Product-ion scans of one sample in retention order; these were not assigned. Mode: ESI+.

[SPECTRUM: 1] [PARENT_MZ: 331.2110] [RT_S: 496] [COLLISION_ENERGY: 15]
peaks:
331.2109: 1000
316.3385: 15
305.3164: 16
296.7741: 18
284.1983: 19
261.0983: 17
258.0407: 25
249.2318: 38
249.1628: 15
237.8517: 29
204.9693: 18
201.0237: 19
182.1923: 15
169.8850: 24
166.8156: 133
156.9920: 26
156.8386: 18
119.9356: 24
105.0632: 25
105.0285: 22
99.0202: 17
94.0619: 37

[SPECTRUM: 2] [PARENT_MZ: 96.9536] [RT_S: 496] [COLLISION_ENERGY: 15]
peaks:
90.9079: 889
88.3740: 1000

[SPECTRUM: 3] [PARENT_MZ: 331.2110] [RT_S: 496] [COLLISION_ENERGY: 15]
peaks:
331.2108: 1000
324.3784: 31
314.2592: 307
303.8532: 24
289.1281: 20
273.1708: 14
267.8385: 14
242.0452: 20
221.1168: 15
216.1249: 16
200.8571: 15
188.8851: 23
174.9980: 15
136.0323: 28
134.0228: 15

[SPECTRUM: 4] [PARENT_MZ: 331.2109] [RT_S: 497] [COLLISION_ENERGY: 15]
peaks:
331.2117: 1000
326.8200: 21
292.0859: 64
291.0364: 23
288.8672: 17
287.8087: 26
285.0325: 21
280.9101: 20
274.8729: 18
274.1232: 17
249.8297: 32
244.7868: 18
233.8883: 27
232.1717: 38
231.8085: 32
219.7429: 33
206.8260: 40
169.9323: 25
164.8677: 17
139.1251: 40
111.1387: 30
91.8970: 33

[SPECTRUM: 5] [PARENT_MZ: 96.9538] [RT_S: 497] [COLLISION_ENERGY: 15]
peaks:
53.9535: 1000

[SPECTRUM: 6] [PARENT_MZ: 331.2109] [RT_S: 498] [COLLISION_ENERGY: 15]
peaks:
331.2111: 1000
275.8765: 32
248.9935: 48
232.8274: 92
232.8186: 46
220.0996: 44
217.8354: 26
200.1621: 36
186.8957: 53
178.9894: 38
175.0661: 29
174.0071: 29
169.9319: 61
152.1005: 80
137.8919: 55
126.9261: 61
122.9852: 30

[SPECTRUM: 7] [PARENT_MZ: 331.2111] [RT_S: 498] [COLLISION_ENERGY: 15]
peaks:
331.2113: 1000
315.1765: 29
297.3495: 35
283.9331: 39
277.0017: 23
269.1717: 27
256.8521: 39
252.9924: 33
242.0639: 71
240.9315: 23
240.8513: 30
217.8354: 44
216.2535: 24
199.8306: 23
170.9866: 29
156.8864: 65
135.9066: 149
135.8744: 29
132.0493: 63
115.0461: 66
93.0082: 51
70.9736: 41

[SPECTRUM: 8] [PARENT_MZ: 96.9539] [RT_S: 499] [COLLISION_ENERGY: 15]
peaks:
90.8655: 1000

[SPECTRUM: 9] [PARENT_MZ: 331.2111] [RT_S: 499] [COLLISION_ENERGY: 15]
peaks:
331.2104: 1000
289.1331: 33
283.9191: 22
277.8195: 49
272.1304: 43
268.1345: 45
260.8935: 43
258.9124: 39
257.9589: 46
249.0542: 36
243.0412: 37
197.8439: 30
193.0594: 21
190.9569: 28
181.0972: 52
119.1295: 34
113.9024: 63

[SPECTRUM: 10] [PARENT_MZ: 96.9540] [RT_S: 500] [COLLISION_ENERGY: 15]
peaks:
63.4317: 1000

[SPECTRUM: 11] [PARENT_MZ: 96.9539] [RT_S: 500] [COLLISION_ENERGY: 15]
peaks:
88.9276: 568
75.9985: 659
69.8863: 541
65.0689: 455
61.9917: 1000
57.9836: 726
57.9794: 318
50.9844: 318

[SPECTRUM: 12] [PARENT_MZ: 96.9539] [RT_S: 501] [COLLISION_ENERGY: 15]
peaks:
94.4243: 1000
89.8679: 242

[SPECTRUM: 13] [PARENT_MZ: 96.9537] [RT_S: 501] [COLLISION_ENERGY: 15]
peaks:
85.2969: 1000
71.5525: 933

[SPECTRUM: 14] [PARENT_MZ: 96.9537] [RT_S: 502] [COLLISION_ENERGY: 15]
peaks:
75.9317: 838
75.8952: 1000

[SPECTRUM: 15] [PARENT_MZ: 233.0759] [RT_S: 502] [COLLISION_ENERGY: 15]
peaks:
193.0988: 258
187.1291: 1000
173.9248: 364
162.1254: 500
148.1005: 258
132.8972: 333
131.9183: 258
123.0761: 576
117.0497: 379
111.8866: 545
108.9993: 424
104.9493: 530
81.8678: 344

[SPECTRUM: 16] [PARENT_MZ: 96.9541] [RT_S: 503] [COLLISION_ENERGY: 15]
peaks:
62.1234: 1000

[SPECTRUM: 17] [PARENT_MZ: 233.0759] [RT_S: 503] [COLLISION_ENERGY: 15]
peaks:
189.0623: 727
183.0402: 613
175.1286: 750
174.0889: 1000
163.1072: 633
151.9146: 341
150.9630: 432
138.0597: 795
132.9002: 750
124.9588: 432
105.0626: 453
72.9298: 886

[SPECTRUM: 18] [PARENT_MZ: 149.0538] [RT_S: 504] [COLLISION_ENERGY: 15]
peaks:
128.8913: 172
119.0278: 144
116.0444: 181
106.0268: 129
105.0266: 1000
97.0474: 129
66.0090: 164

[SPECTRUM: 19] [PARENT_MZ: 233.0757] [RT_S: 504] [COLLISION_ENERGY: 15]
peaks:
213.0363: 382
201.0471: 180
192.9208: 214
191.1370: 1000
169.0801: 225
150.9096: 157
133.9094: 270
132.8993: 169
130.0707: 427
119.0827: 460
117.1082: 180
116.9952: 540
113.9805: 157
79.0451: 169

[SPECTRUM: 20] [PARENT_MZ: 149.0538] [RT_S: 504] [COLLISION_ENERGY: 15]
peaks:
112.9499: 192
111.9629: 486
105.0346: 234
105.0290: 1000
105.0248: 498
105.0117: 307
84.9533: 575
77.0312: 575

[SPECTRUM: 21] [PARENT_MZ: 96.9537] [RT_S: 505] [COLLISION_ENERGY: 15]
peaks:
90.8484: 1000
87.2264: 895
76.0159: 790

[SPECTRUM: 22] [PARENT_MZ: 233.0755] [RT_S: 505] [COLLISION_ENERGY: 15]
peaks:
233.0741: 183
226.9057: 225
226.7831: 167
211.1255: 167
192.1313: 208
189.0999: 167
187.9438: 392
166.0907: 183
164.0551: 250
161.9024: 208
157.1754: 592
149.0238: 183
137.9913: 383
114.9451: 317
108.9802: 1000
99.9063: 225
92.0504: 200
82.9504: 167
77.0808: 191
77.0348: 225
66.9413: 283
56.8907: 342

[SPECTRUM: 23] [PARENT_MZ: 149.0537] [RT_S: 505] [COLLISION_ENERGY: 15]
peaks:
149.0557: 1000
121.0220: 230
111.0577: 522
105.0312: 131
105.0263: 989
78.0340: 722
65.9012: 299

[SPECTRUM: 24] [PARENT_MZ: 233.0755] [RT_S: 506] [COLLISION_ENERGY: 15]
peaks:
225.0928: 1000
195.0293: 368
163.0904: 421
149.9047: 869
115.0468: 395
90.9862: 627

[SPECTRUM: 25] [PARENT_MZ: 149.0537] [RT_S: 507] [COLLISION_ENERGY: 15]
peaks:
147.0851: 1000
105.0273: 727
70.2485: 809

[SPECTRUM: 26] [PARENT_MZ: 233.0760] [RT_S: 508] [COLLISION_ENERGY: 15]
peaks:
233.0770: 349
212.1679: 628
199.8829: 349
167.9084: 326
152.8969: 582
150.9623: 1000
150.9078: 837
146.0852: 349
137.1294: 512
136.9654: 395
133.9035: 395
132.8947: 674

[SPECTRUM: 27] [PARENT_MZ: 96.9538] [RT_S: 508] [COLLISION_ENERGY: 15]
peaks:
89.5579: 1000
69.0126: 682

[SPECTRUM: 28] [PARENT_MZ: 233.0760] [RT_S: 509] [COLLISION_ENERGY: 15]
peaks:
218.8221: 127
214.1573: 154
201.0423: 209
191.1405: 155
189.1284: 1000
165.0634: 364
153.0639: 173
150.9230: 146
149.9055: 134
132.8977: 155
127.0443: 191
121.0176: 200
119.0802: 209
111.0725: 264
108.0384: 254
98.0547: 190

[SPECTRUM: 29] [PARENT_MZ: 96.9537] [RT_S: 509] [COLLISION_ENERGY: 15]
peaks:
65.8568: 1000

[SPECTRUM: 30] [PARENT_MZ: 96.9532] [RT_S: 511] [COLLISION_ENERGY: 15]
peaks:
90.5658: 1000

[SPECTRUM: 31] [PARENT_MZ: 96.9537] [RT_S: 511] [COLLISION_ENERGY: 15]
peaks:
94.2281: 406
93.6837: 514
86.8685: 406
86.5540: 406
80.5883: 784
79.8181: 588
77.9931: 703
74.4689: 541
69.9548: 432
67.2019: 541
65.5980: 622
60.1369: 595
60.1148: 487
57.4582: 406
53.4362: 406
52.6354: 1000
50.7082: 595

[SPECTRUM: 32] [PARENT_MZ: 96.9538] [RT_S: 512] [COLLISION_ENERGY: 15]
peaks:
61.9951: 818
55.0013: 1000

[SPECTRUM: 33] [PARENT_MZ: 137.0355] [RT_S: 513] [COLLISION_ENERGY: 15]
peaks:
127.0787: 523
115.8562: 255
108.0188: 277
76.0785: 1000
74.9108: 477
71.9672: 246

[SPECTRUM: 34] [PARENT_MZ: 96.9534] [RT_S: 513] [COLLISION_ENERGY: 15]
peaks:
59.3563: 1000

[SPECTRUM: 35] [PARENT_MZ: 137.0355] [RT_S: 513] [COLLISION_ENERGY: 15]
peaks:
96.9532: 1000

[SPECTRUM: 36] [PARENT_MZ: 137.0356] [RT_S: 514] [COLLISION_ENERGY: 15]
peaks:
134.9160: 306
126.8938: 979
125.9691: 306
114.0528: 469
108.9186: 551
96.9557: 199
96.9514: 358
87.1158: 531
82.9371: 1000
76.9428: 755
76.1042: 326

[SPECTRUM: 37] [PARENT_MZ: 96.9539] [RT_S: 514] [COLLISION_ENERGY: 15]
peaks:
70.5629: 1000

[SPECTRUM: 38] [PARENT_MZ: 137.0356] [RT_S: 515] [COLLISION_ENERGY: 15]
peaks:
125.9233: 1000
98.9532: 326
96.9561: 609

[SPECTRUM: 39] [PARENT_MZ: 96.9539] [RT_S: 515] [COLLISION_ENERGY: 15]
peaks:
90.6583: 1000

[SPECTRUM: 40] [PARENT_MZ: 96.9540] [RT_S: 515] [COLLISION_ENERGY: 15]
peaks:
91.5835: 490
91.2145: 1000
80.1289: 449

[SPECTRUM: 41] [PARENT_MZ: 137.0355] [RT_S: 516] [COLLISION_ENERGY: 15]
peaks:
133.0670: 1000
131.1117: 432
129.1221: 351
123.0555: 446
119.0301: 473
117.0299: 878
80.0937: 662
76.0499: 824
68.0961: 365
62.0212: 581

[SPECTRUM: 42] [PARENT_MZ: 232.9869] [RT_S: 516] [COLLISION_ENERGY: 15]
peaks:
219.0973: 97
216.0839: 117
199.1039: 97
196.0241: 130
195.1620: 91
194.9888: 162
191.9354: 97
175.0346: 117
170.9900: 390
154.8885: 422
141.0407: 201
135.0110: 214
128.9388: 97
116.9521: 143
108.9979: 1000
91.9904: 97
90.9859: 942

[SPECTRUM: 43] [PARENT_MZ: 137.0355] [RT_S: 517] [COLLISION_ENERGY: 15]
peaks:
110.9971: 237
98.9537: 1000
96.9540: 542

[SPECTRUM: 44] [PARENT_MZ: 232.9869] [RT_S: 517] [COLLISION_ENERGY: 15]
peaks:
192.1083: 57
188.1017: 78
170.9872: 53
151.0557: 81
150.9599: 113
150.9092: 53
132.8996: 95
108.9986: 735
90.9881: 1000
72.9832: 212
62.9459: 53

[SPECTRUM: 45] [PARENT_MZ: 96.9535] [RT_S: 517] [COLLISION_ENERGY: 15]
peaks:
50.9664: 1000

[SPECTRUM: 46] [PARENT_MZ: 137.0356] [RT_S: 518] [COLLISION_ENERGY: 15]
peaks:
124.9026: 677
117.0842: 500
111.8496: 644
103.9941: 441
89.9903: 647
84.9361: 471
81.9527: 677
78.0641: 500
52.9165: 706
51.9179: 1000

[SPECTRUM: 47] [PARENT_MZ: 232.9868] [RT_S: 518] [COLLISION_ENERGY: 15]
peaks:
215.1036: 65
207.0646: 59
194.9682: 56
178.9208: 59
175.1078: 53
173.9216: 81
167.1484: 96
149.9013: 47
134.0767: 59
132.8950: 59
128.0558: 62
120.9608: 53
108.9974: 1000
95.9708: 112
93.9685: 96
91.9915: 71
90.9868: 497
77.0324: 84
67.9794: 102

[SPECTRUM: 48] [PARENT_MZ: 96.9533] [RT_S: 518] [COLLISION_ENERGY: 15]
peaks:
86.4318: 609
64.4879: 870
53.8419: 1000

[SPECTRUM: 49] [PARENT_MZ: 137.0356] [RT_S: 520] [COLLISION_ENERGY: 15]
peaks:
115.9559: 655
112.2235: 655
98.9550: 1000

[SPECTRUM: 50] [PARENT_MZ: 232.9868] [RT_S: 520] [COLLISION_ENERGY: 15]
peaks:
195.9958: 320
191.1367: 300
173.0867: 440
172.9897: 640
167.9098: 380
150.9068: 460
145.0205: 1000
132.8995: 437
132.8952: 803
129.0613: 400
128.0561: 820
119.0254: 560
116.0553: 340
109.0008: 640
100.9062: 500
90.9919: 620
64.9703: 320

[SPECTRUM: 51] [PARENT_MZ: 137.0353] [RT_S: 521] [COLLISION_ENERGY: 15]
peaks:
135.0968: 1000
125.8645: 542
119.0842: 382
108.0902: 345
96.9521: 418
94.0450: 285
92.8883: 273
54.9365: 255

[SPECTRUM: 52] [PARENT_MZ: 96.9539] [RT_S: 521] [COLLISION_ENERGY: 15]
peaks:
79.2567: 875
76.2561: 1000

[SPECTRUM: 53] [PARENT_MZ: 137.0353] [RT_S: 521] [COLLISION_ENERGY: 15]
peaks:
107.3037: 1000
101.9274: 692

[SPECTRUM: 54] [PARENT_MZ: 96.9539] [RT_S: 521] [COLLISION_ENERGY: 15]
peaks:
83.3678: 1000

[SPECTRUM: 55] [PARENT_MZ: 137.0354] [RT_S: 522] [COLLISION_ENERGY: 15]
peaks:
137.0337: 306
123.9801: 242
123.0934: 242
115.0530: 661
112.0612: 1000
94.9287: 419
85.8769: 242
72.0218: 419
61.0819: 242
52.0265: 564

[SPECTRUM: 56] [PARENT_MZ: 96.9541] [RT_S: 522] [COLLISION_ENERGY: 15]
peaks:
69.6781: 1000

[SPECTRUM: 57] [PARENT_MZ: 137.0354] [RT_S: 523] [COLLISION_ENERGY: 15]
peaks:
115.5070: 1000

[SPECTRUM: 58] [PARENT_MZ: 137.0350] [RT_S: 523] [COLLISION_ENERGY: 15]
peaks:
132.9842: 693
119.9189: 89
115.0202: 62
109.9781: 129
99.8528: 1000
97.1273: 80
95.1061: 471
79.0169: 67
69.9027: 116

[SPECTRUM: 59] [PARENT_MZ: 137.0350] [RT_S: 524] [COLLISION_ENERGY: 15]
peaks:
127.6091: 1000

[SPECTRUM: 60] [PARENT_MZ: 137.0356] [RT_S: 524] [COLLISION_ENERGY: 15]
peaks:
127.9094: 1000
122.1213: 259
112.9886: 553
101.0336: 247
96.9078: 282
96.8960: 231
92.9438: 317
83.0480: 388
68.9827: 329

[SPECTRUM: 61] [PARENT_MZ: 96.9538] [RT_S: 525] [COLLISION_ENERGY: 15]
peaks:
85.7425: 484
78.5209: 677
69.4502: 1000

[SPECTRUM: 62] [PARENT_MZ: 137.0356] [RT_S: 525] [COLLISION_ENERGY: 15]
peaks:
123.7548: 1000

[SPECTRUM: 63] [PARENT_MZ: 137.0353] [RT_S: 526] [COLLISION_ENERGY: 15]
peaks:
132.9237: 342
127.9753: 732
120.0395: 366
115.9585: 390
113.8729: 366
106.1428: 1000
102.0776: 537
98.9117: 463
94.9305: 683
91.0477: 756
70.9147: 537

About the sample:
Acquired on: Waters SYNAPT G2-S
